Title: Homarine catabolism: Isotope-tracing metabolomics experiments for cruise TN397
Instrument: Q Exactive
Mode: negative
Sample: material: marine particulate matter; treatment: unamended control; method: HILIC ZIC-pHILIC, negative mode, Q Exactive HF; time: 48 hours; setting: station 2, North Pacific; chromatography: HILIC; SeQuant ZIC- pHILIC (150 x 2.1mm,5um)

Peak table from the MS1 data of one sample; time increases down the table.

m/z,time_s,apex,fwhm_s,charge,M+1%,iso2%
130.0400,1471,3.1e5,96,-,-,-
135.0190,1471,2.2e5,53,-,-,-
106.0158,1471,6.1e4,5,-,-,-
112.0393,1472,2.3e5,67,-,-,-
89.0232,1472,1.9e5,112,-,-,-
171.1383,1472,5.7e4,6,-,-,-
63.9613,1472,5.4e4,29,-,-,-
61.0011,1473,4.2e5,9,-,-,-
99.0076,1473,1.1e5,53,-,-,-
61.0269,1473,1.0e5,58,-,-,-
157.0610,1473,5.1e4,25,-,-,-
88.0029,1474,2.6e5,80,-,-,-
215.0739,1474,1.2e5,24,-,-,-
117.0199,1474,9.1e4,19,-,-,-
132.0292,1474,5.2e4,11,-,-,-
81.0446,1475,6.2e5,79,-,-,-
124.0506,1475,6.1e5,26,-,-,-
119.0240,1475,5.5e5,58,-,-,-
87.0076,1475,4.5e5,36,-,-,-
94.0287,1475,4.5e5,72,-,-,-
100.0029,1475,4.4e5,42,-,-,-
123.0553,1475,4.2e5,92,-,-,-
84.0079,1475,3.9e5,77,-,-,-
67.0289,1475,2.8e5,67,-,-,-
112.9981,1475,2.7e5,64,-,-,-
97.0032,1475,2.7e5,55,-,-,-
115.0138,1475,2.4e5,66,-,-,-
71.0126,1475,2.2e5,64,-,-,-
112.0141,1475,1.6e5,31,-,-,-
79.0289,1475,1.5e5,39,-,-,-
165.0409,1475,1.2e5,54,-,-,-
141.0006,1475,8.8e4,61,-,-,-
192.0773,1475,7.7e4,17,-,-,-
100.9981,1475,7.5e4,69,-,-,-
165.0492,1475,6.2e4,16,-,-,-
153.0409,1475,5.4e4,15,-,-,-
99.0440,1475,5.2e4,15,-,-,-
139.0615,1475,5.1e4,6,-,-,-
61.0174,1476,5.1e5,6,-,-,-
87.0188,1476,2.7e5,67,-,-,-
173.0825,1476,6.4e4,42,-,-,-
84.0206,1476,6.0e4,51,-,-,-
130.0499,1476,5.1e4,27,-,-,-
124.0393,1477,8.9e4,53,-,-,-
108.0385,1477,7.2e4,14,-,-,-
82.0160,1477,5.6e4,8,-,-,-
61.9981,1478,8.9e4,8,-,-,-
107.0371,1478,6.1e4,5,-,-,-
186.0778,1478,5.4e4,29,-,-,-
61.0007,1478,4.9e5,7,-,-,-
101.0233,1479,3.9e5,99,-,-,-
164.0821,1479,5.9e4,26,-,-,-
125.0710,1480,7.2e4,44,-,-,-
124.0031,1480,6.2e4,21,-,-,-
106.0160,1480,6.2e4,10,-,-,-
219.0884,1480,6.2e4,31,-,-,-
61.0022,1481,2.9e5,6,-,-,-
61.9883,1481,8.0e4,13,-,-,-
138.9134,1481,5.6e4,11,-,-,-
233.0678,1481,5.2e4,13,-,-,-
72.9919,1482,5.2e5,67,-,-,-
228.0696,1482,7.1e4,62,-,-,-
135.0666,1482,7.0e4,71,-,-,-
112.0268,1482,6.6e4,13,-,-,-
211.9113,1482,6.0e4,9,-,-,-
61.0175,1483,5.5e5,6,-,-,-
126.0186,1483,1.7e5,39,-,-,-
101.9821,1484,5.1e4,18,-,-,-
114.0186,1485,5.2e5,60,-,-,-
82.0399,1485,4.7e5,33,-,-,-
73.0283,1485,2.4e5,273,-,-,-
117.0181,1485,1.3e5,27,-,-,-
88.0392,1485,9.0e4,59,-,-,-
159.0403,1485,6.9e4,8,-,-,-
80.0130,1485,6.1e4,35,-,-,-
84.0443,1485,5.8e4,11,-,-,-
172.0067,1485,5.2e4,12,-,-,-
158.0461,1485,5.1e4,6,-,-,-
140.0456,1486,4.9e5,64,-,-,-
123.0189,1486,4.7e5,70,-,-,-
87.0076,1486,4.7e5,21,-,-,-
150.0300,1486,3.8e5,67,-,-,-
101.0345,1486,3.1e5,74,-,-,-
129.0296,1486,3.0e5,67,-,-,-
100.0393,1486,2.7e5,84,-,-,-
102.0185,1486,2.6e5,52,-,-,-
133.0509,1486,2.5e5,68,-,-,-
112.0029,1486,2.2e5,37,-,-,-
116.0243,1486,2.2e5,72,-,-,-
128.0343,1486,2.0e5,41,-,-,-
124.0142,1486,1.2e5,34,-,-,-
214.0814,1486,1.1e5,38,-,-,-
171.0404,1486,6.9e4,39,-,-,-
198.0517,1486,6.3e4,16,-,-,-
146.0543,1486,5.6e4,14,-,-,-
72.0079,1487,4.7e5,65,-,-,-
223.0832,1487,5.0e4,11,-,-,-
133.0590,1487,5.0e4,26,-,-,-
123.0077,1488,7.2e4,51,-,-,-
106.0161,1488,6.7e4,14,-,-,-
164.0821,1489,6.6e4,14,-,-,-
192.0773,1489,5.7e4,13,-,-,-
156.9423,1489,6.7e4,46,-,-,-
171.1383,1489,5.5e4,21,-,-,-
110.0236,1490,3.1e5,52,-,-,-
117.0546,1490,5.8e4,15,-,-,-
220.0836,1490,5.2e4,16,-,-,-
169.0248,1490,5.2e4,7,-,-,-
93.0083,1491,6.2e5,67,-,-,-
119.0240,1491,4.7e5,10,-,-,-
138.0186,1491,8.6e4,44,-,-,-
181.0724,1491,7.9e4,30,-,-,-
109.0144,1491,6.4e4,51,-,-,-
61.9981,1492,9.1e4,6,-,-,-
77.0133,1492,6.1e4,53,-,-,-
200.0574,1492,5.3e4,9,-,-,-
135.9441,1492,5.0e4,18,-,-,-
76.0028,1493,5.6e5,67,-,-,-
85.0031,1493,4.8e5,62,-,-,-
93.0334,1493,3.7e5,91,-,-,-
96.9589,1495,1.8e5,7,-,-,-
114.0185,1496,5.1e5,8,-,-,-
140.0455,1496,4.5e5,5,-,-,-
100.0029,1496,3.9e5,4,-,-,-
61.0017,1496,1.5e5,6,-,-,-
113.0233,1496,5.1e4,10,-,-,-
198.0225,1496,5.0e4,11,-,-,-
111.0553,1497,4.4e5,91,-,-,-
96.0317,1497,8.9e4,70,-,-,-
